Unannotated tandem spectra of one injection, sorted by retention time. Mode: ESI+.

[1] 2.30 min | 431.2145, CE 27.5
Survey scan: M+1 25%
++++, > 50 %: 431.2189 | +++, 15–50 %: 146.9824	285.2426	91.9511 | ++, 4–15 %: 360.3869	393.3483	293.7643	337.8319	105.8837	163.1595 | +, ≤ 4 %: 52.9053

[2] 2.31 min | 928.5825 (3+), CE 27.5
++++, > 50 %: 307.2636	309.2798 | +++, 15–50 %: 2561.8936	1258.4819	810.0997	683.9102	617.4742	781.5646	527.0540	478.3262	363.9382	418.4268	210.6980	230.6521

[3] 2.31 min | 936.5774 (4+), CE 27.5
++++, > 50 %: 309.2802 | +++, 15–50 %: 468.3133	469.3149	2544.0144	896.3016	307.2658	327.2024

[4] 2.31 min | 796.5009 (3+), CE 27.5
++++, > 50 %: 309.2787 | +++, 15–50 %: 177.1125	1599.1514	508.9688	509.0443	307.2638	563.0290	1750.0730	1515.5537	842.6754	883.9247	281.2491	175.0955	309.6681	182.8360 | ++, 4–15 %: 217.5026

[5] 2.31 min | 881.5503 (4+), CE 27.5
++++, > 50 %: 309.2799	1546.3279	2901.4856 | +++, 15–50 %: 307.2631	2375.9517	917.8761	283.1749	786.3170

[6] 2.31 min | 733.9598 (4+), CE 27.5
++++, > 50 %: 1434.3828	309.2782	1195.8711	778.3065	307.2649	807.0456	361.0547	448.6536	239.1479	346.6169	251.6577	281.2480 | +++, 15–50 %: 331.6518	208.0823	294.2063	224.1927

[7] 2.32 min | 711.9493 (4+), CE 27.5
++++, > 50 %: 309.2805	2427.5317	2094.6047 | +++, 15–50 %: 834.3582	751.7705	475.6901	239.1487	281.2504	697.8605	307.2635	385.3022	309.3521	283.1753	210.6196	234.0003	253.1327

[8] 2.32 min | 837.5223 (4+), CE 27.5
++++, > 50 %: 309.2804	1903.9502	1642.7998 | +++, 15–50 %: 307.2643	496.9425	266.8215

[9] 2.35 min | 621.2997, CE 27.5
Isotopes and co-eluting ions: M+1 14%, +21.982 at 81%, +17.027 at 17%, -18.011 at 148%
++++, > 50 %: 91.9500	269.2273	361.2755 | +++, 15–50 %: 287.2372	203.1817	261.0391	538.6661	311.6821	173.0216	243.2146	233.9771

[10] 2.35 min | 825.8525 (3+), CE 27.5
++++, > 50 %: 309.2810	177.1122 | +++, 15–50 %: 281.2490	307.2643	283.1766	680.7414	463.2543	564.9777	261.3296	304.8753	205.2171	247.2399

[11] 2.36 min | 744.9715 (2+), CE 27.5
++++, > 50 %: 133.0863 | +++, 15–50 %: 309.2786	177.1135 | ++, 4–15 %: 307.2643	111.0446	921.4808	1420.3533	295.5384	1297.6364	113.0606	826.8687	622.8842	580.6973	955.4743	116.8378

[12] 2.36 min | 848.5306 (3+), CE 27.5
++++, > 50 %: 309.2801	177.1122 | +++, 15–50 %: 307.2621	778.8616	611.6198	923.7834	1479.8972	1066.0159	1049.9791	615.6633	338.5545	338.4987	594.7679	248.0083	305.2891	182.3970	182.6606

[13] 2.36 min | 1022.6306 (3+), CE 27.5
++++, > 50 %: 1046.4374	927.0504	290.5740

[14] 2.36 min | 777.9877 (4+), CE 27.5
++++, > 50 %: 309.2799	307.2638	1142.4924	978.5038	743.0173	1402.2413	957.4362 | +++, 15–50 %: 310.2815	584.7784	497.5488	713.8162	338.4738

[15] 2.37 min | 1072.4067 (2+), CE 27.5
++++, > 50 %: 1862.2269	1933.3892	309.2805	1503.8602	778.3242	1046.9915	529.1722	473.9463	436.5944	858.5097	308.6721 | +++, 15–50 %: 189.8540	154.9488

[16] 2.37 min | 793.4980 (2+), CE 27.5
++++, > 50 %: 133.0864	309.2808 | +++, 15–50 %: 177.1126	1565.4363	431.2701	273.6682	483.8938 | ++, 4–15 %: 131.0707	155.5694	110.0615	120.8058

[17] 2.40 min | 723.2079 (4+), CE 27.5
++++, > 50 %: 309.2809 | +++, 15–50 %: 2883.5557	1341.8855	674.6586	676.9022	449.0379	608.7150	465.6285

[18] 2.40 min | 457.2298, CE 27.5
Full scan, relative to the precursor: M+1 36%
++++, > 50 %: 457.2341 | +++, 15–50 %: 146.9823	311.2595 | ++, 4–15 %: 91.9525	413.2081	91.9474

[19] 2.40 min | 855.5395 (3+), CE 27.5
++++, > 50 %: 309.2795	177.1124	307.2626 | +++, 15–50 %: 310.2835	2419.2019	2067.9382	283.1772	1576.5107	1815.8857 | ++, 4–15 %: 1298.9799	221.1402	239.1483	419.2288	371.2292	503.8346	452.7390	177.0998	252.9918	227.6711	213.1237

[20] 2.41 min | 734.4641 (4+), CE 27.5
++++, > 50 %: 309.2794 | +++, 15–50 %: 307.2655	1278.7650	2540.0835	2187.1055	1079.7825	1170.3774	507.2409	883.0034	283.2634	271.1556	545.6776	333.2202

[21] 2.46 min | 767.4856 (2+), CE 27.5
++++, > 50 %: 133.0864 | +++, 15–50 %: 309.2799	177.1132 | ++, 4–15 %: 111.0450	131.0710	113.0604	281.2491	1193.3616	1490.6339	307.2659	1413.0435	221.1387	220.1500	468.9889	848.1569	135.7941	252.8683	175.0976	155.0711	173.4406	135.7354	152.6241

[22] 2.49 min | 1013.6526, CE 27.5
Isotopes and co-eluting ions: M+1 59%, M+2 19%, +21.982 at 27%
++++, > 50 %: 184.0740 | +++, 15–50 %: 104.1073	494.3259 | ++, 4–15 %: 520.3422 | +, ≤ 4 %: 86.0967	476.3145

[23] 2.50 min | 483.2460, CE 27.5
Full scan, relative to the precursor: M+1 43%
++++, > 50 %: 184.0740 | +++, 15–50 %: 185.0776	146.9823 | ++, 4–15 %: 337.2742	104.1075 | +, ≤ 4 %: 86.0969	91.9550	91.9491	483.2490

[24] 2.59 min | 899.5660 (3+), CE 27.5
++++, > 50 %: 309.2796 | +++, 15–50 %: 307.2643	310.2829	327.2018 | ++, 4–15 %: 239.1495	283.1754	419.2268	199.0969	308.2673	371.2285	415.2589	1202.5262	243.1228	1198.3616	446.7681	676.1863	638.1759	221.1387	331.1762	564.2244	311.3196	463.2540

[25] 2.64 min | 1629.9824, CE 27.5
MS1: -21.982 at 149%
++++, > 50 %: 507.2502	483.2505 | +++, 15–50 %: 566.3239	542.3249	508.2504	567.3314 | ++, 4–15 %: 484.2560	146.9820	1357.5145	914.3444	532.5887	1131.6588	897.0865	855.0325	543.3300	1228.5645	420.1354	793.7922	394.5645 | +, ≤ 4 %: 126.8715	159.7232	131.9398	158.5885

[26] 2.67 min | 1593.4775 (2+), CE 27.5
++++, > 50 %: 542.3240	483.2499 | +++, 15–50 %: 507.2520 | ++, 4–15 %: 566.3210	543.3265	484.2521	1061.6592 | +, ≤ 4 %: 534.3637	1085.6505

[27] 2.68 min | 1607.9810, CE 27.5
++++, > 50 %: 483.2502	184.0738	484.2562 | +++, 15–50 %: 542.3276	507.2534	544.3405	543.3298	566.3259	545.3475	508.2562	714.1096	567.3265 | ++, 4–15 %: 392.6583	405.5008	224.3076	146.9831	307.3996	294.4849	175.2974	173.2214	178.5706	172.6768	154.5509	151.7587	146.0565

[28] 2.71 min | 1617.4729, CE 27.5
++++, > 50 %: 542.3267	483.2509 | +++, 15–50 %: 586.4762	345.9641	146.2186	142.9438	118.2770	134.8837

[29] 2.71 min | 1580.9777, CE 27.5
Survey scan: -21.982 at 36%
++++, > 50 %: 483.2498	542.3235 | ++, 4–15 %: 146.9816

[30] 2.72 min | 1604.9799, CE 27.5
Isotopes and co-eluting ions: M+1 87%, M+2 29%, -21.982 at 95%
++++, > 50 %: 483.2489	542.3235	507.2509 | +++, 15–50 %: 566.3251 | ++, 4–15 %: 146.9815	484.2526	902.1445	480.3105	260.9747	193.6004 | +, ≤ 4 %: 173.8802	182.8260	171.5167	190.1234	133.5059	129.0228

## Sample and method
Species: Mus musculus
Mass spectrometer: Thermo Q Exactive Orbitrap
Treatment: dimethyl fumarate
Medium: high-fat diet
Material: blood plasma
Sample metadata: chromatography: Reversed phase; Thermo Acclaim C30 (150 x 2.1mm,3um); sample source: Plasma; diet: HFD
Project: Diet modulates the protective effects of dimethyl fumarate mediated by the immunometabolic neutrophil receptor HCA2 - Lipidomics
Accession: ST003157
